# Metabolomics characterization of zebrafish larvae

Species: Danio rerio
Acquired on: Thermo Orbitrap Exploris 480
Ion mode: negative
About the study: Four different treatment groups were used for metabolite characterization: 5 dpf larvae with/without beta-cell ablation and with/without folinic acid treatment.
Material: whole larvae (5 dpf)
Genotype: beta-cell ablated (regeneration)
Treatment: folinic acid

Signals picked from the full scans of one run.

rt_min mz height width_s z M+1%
2.29 233.155 4.4e5 8 1 20
2.29 158.061 4.1e5 4 - -
2.29 279.160 3.6e5 9 - -
2.29 234.081 3.5e5 7 - -
2.29 132.827 3.2e5 5 - -
2.29 621.401 2.8e5 7 - -
2.29 297.171 2.8e5 16 - -
2.29 630.486 2.7e5 6 - -
2.29 447.064 2.4e5 3 1 29
2.29 153.128 2.2e5 5 - -
2.29 532.345 2.2e5 5 - -
2.29 307.192 1.9e5 8 - -
2.29 195.103 1.9e5 7 - -
2.29 220.088 1.9e5 5 - -
2.29 616.276 1.8e5 5 - -
2.29 282.066 1.8e5 5 - -
2.29 668.402 1.8e5 3 - -
2.29 623.416 1.6e5 7 - -
2.29 151.113 1.6e5 8 - -
2.29 206.155 1.6e5 5 - -
2.29 257.212 1.4e5 7 - -
2.29 339.181 1.4e5 11 - -
2.29 132.823 1.3e5 7 - -
2.29 179.108 1.3e5 3 - -
2.29 504.178 1.2e5 9 - -
2.29 607.384 1.2e5 5 - -
2.29 247.134 1.2e5 6 - -
2.29 372.166 1.2e5 4 - -
2.29 266.070 1.1e5 3 - -
2.29 315.058 1.1e5 5 - -
2.29 225.008 1.1e5 13 - -
2.29 324.181 1.1e5 7 - -
2.29 162.914 1.1e5 5 - -
2.29 386.177 1.0e5 9 - -
2.29 133.077 9.7e4 5 - -
2.29 199.018 9.5e4 7 - -
2.29 613.303 9.2e4 5 - -
2.29 337.238 8.9e4 13 - -
2.29 152.035 8.7e4 4 - -
2.29 94.005 8.0e4 25 - -
2.29 277.145 7.8e4 5 - -
2.29 323.174 7.5e4 3 - -
2.29 210.150 7.1e4 4 - -
2.29 179.038 6.5e4 4 - -
2.29 110.000 6.3e4 5 - -
2.29 131.035 6.2e4 4 - -
2.30 292.122 5.1e5 5 1 14
2.30 311.187 4.0e5 8 - -
2.30 173.495 3.5e5 5 - -
2.30 110.976 2.7e5 5 - -
2.30 179.071 1.0e5 7 - -
2.30 237.150 8.3e4 11 - -
2.32 227.165 5.4e5 10 - -
2.32 268.040 8.7e4 5 - -
2.33 347.997 3.5e5 5 - -
2.33 332.038 2.9e5 7 - -
2.33 146.966 1.8e5 9 - -
2.33 102.010 1.8e5 43 - -
2.33 317.212 1.6e5 12 - -
2.33 138.020 1.4e5 5 - -
2.33 315.012 1.3e5 5 - -
2.33 454.052 9.7e4 4 - -
2.33 252.161 7.5e4 5 - -
2.33 390.240 7.4e4 7 - -
2.33 197.061 7.1e4 3 - -
2.33 466.228 6.9e4 5 - -
2.33 326.114 6.6e4 5 - -
2.34 169.087 6.3e5 6 - -
2.34 373.045 4.7e5 7 1 32
2.34 448.174 2.8e5 4 - -
2.34 191.108 2.3e5 14 - -
2.34 284.195 1.6e5 10 - -
2.34 299.223 1.2e5 8 - -
2.35 241.145 7.0e5 7 1 14
2.35 428.184 6.8e5 6 1 28
2.35 290.107 4.8e5 5 - -
2.35 403.234 4.4e5 9 1 21
2.35 199.134 3.8e5 9 - -
2.35 97.612 3.2e5 5 - -
2.35 755.607 3.1e5 9 - -
2.35 231.008 2.7e5 3 - -
2.35 243.197 2.5e5 5 - -
2.35 354.265 2.4e5 7 - -
2.35 719.465 2.4e5 10 1 46
2.35 431.184 2.4e5 5 - -
2.35 336.149 2.0e5 6 - -
2.35 283.255 2.0e5 3 - -
2.35 340.249 2.0e5 7 - -
2.35 252.088 1.8e5 5 - -
2.35 221.118 1.6e5 6 - -
2.35 97.724 1.6e5 6 - -
2.35 155.071 1.5e5 12 - -
2.35 315.254 1.5e5 6 - -
2.35 182.046 1.5e5 5 - -
2.35 248.166 1.3e5 6 - -
2.35 390.196 1.3e5 9 - -
2.35 554.203 1.2e5 6 - -
2.35 452.213 1.2e5 7 - -
2.35 167.108 1.1e5 7 - -
2.35 483.273 1.1e5 4 - -
2.35 158.994 1.1e5 10 - -
2.35 226.145 1.1e5 6 - -
2.35 280.122 1.0e5 5 - -
2.35 754.604 1.0e5 9 - -
2.35 325.119 9.7e4 4 - -
2.35 395.244 9.6e4 5 - -
2.35 444.206 9.4e4 3 - -
2.35 188.952 9.4e4 6 - -
2.35 268.155 8.9e4 8 - -
2.35 190.949 8.7e4 5 - -
2.35 357.240 8.4e4 5 - -
2.35 149.024 7.8e4 4 - -
2.35 285.171 7.4e4 11 - -
2.35 310.239 6.9e4 5 - -
2.36 249.088 4.0e5 6 1 21
2.36 243.087 9.6e4 8 - -
2.36 160.038 8.3e4 14 - -
2.37 852.482 6.5e5 6 1 51
2.37 756.610 6.5e5 10 - -
2.37 220.065 5.7e5 7 - -
2.37 444.187 4.6e5 5 1 16
2.37 300.055 3.9e5 5 - -
2.37 328.043 3.6e5 5 - -
2.37 263.023 2.5e5 5 - -
2.37 353.245 1.7e5 7 - -
2.37 349.275 1.2e5 5 - -
2.37 217.144 1.2e5 3 - -
2.37 247.544 1.2e5 6 - -
2.37 784.633 9.6e4 8 - -
2.37 335.234 8.6e4 5 - -
2.37 243.124 8.3e4 8 - -
2.38 320.190 6.0e5 3 - -
2.38 254.982 5.4e5 3 - -
2.38 297.244 5.0e5 3 - -
2.38 336.185 4.7e5 3 - -
2.38 318.175 4.6e5 3 - -
2.38 305.125 4.5e5 4 - -
2.38 313.148 4.3e5 4 - -
2.38 315.109 3.7e5 3 - -
2.38 318.138 3.6e5 3 - -
2.38 192.067 3.4e5 5 - -
2.38 171.012 3.3e5 5 - -
2.38 330.138 3.2e5 3 - -
2.38 311.169 2.6e5 5 - -
2.38 307.264 2.4e5 11 1 21
2.38 555.273 2.3e5 3 - -
2.38 339.265 2.3e5 6 - -
2.38 344.154 2.2e5 4 - -
2.38 373.226 1.9e5 7 - -
2.38 255.087 1.9e5 5 - -
2.38 297.154 1.7e5 3 - -
2.38 293.164 1.3e5 4 - -
2.38 637.395 1.2e5 6 - -
2.38 401.218 1.2e5 7 - -
2.38 357.280 1.2e5 13 - -
2.38 527.268 1.1e5 5 - -
2.38 215.347 9.1e4 5 - -
2.38 243.160 8.6e4 6 - -
2.38 199.098 8.5e4 9 - -
2.38 367.213 7.5e4 3 - -
2.38 134.047 7.0e4 14 - -
2.38 253.108 6.7e4 12 - -
2.38 325.258 6.4e4 9 - -
2.39 180.067 6.0e5 5 - -
2.39 269.249 4.6e5 16 - -
2.39 255.160 4.3e5 8 1 19
2.39 216.031 2.6e5 5 - -
2.39 187.134 1.7e5 5 - -
2.39 785.637 1.4e5 6 - -
2.39 356.281 1.2e5 6 - -
2.39 458.221 9.2e4 9 - -
2.39 211.046 8.5e4 4 - -
2.39 377.238 8.1e4 8 - -
2.39 173.025 7.8e4 5 - -
2.39 249.023 7.3e4 5 - -
2.39 285.134 7.2e4 9 - -
2.39 866.499 6.7e4 5 - -
2.39 356.244 6.3e4 5 - -
2.39 745.503 6.0e4 6 - -
2.41 299.027 5.6e5 5 - -
2.41 241.039 3.8e5 5 - -
2.41 209.554 3.6e5 5 2 19
2.41 285.207 3.5e5 9 1 22
2.41 306.138 3.1e5 9 - -
2.41 444.275 2.9e5 7 - -
2.41 208.047 1.8e5 5 - -
2.41 225.062 1.5e5 5 - -
2.41 397.187 1.4e5 5 - -
2.41 300.026 1.4e5 5 - -
2.41 229.181 1.1e5 8 - -
2.41 378.196 1.0e5 9 - -
2.41 678.297 9.2e4 7 - -
2.41 374.164 8.6e4 5 - -
2.41 287.044 7.4e4 3 - -
2.41 164.035 6.6e4 10 - -
2.41 152.043 6.5e4 7 - -
2.41 417.228 6.5e4 5 - -
2.41 77.015 6.3e4 30 - -
2.41 156.060 6.2e4 3 - -
2.42 121.030 5.3e5 6 - -
